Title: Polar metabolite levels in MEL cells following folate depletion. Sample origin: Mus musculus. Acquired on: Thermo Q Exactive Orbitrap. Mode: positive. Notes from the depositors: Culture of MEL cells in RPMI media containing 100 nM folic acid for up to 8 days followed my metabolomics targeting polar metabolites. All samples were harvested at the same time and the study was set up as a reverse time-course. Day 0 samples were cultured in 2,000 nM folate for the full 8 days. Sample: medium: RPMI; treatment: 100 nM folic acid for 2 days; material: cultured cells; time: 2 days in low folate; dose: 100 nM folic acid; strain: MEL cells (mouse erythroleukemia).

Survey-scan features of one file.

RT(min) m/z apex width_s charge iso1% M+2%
5.97 240.142 1.4e5 10 - - -
5.97 680.479 1.2e5 71 - - -
5.97 143.056 1.0e5 14 - - -
5.97 227.102 8.6e4 11 - - -
5.97 141.123 7.7e4 9 - - -
5.97 775.638 7.5e4 6 - - -
5.97 517.421 7.1e4 15 - - -
6.00 146.165 7.6e5 82 - - -
6.00 164.080 7.6e5 26 - - -
6.00 173.056 3.9e5 20 - - -
6.00 194.085 3.6e5 63 - - -
6.00 163.073 3.3e5 27 - - -
6.00 370.233 3.1e5 21 1 21 -
6.00 127.073 2.3e5 17 - - -
6.00 315.158 1.3e5 13 1 7 -
6.00 91.743 1.1e5 26 - - -
6.00 773.622 1.0e5 10 - - -
6.00 132.061 9.6e4 7 - - -
6.00 283.190 8.5e4 7 - - -
6.00 373.208 7.4e4 6 - - -
6.00 417.245 7.4e4 9 - - -
6.00 308.091 7.3e4 16 - - -
6.00 83.060 6.7e4 6 - - -
6.02 229.121 2.0e5 14 - - -
6.02 168.138 1.9e5 305 - - -
6.02 195.038 1.7e5 14 - - -
6.02 200.032 1.4e5 19 - - -
6.02 772.583 1.1e5 26 - - -
6.02 134.109 9.6e4 20 - - -
6.02 452.394 9.4e4 4 - - -
6.02 810.597 7.9e4 6 - - -
6.02 718.539 7.7e4 9 - - -
6.02 187.108 7.3e4 10 - - -
6.04 184.058 7.1e5 24 - - -
6.04 162.083 6.1e5 14 - - -
6.04 134.106 2.1e5 19 - - -
6.04 334.124 2.1e5 11 - - -
6.04 252.102 1.9e5 20 - - -
6.04 138.122 1.4e5 11 - - -
6.04 132.142 9.8e4 16 - - -
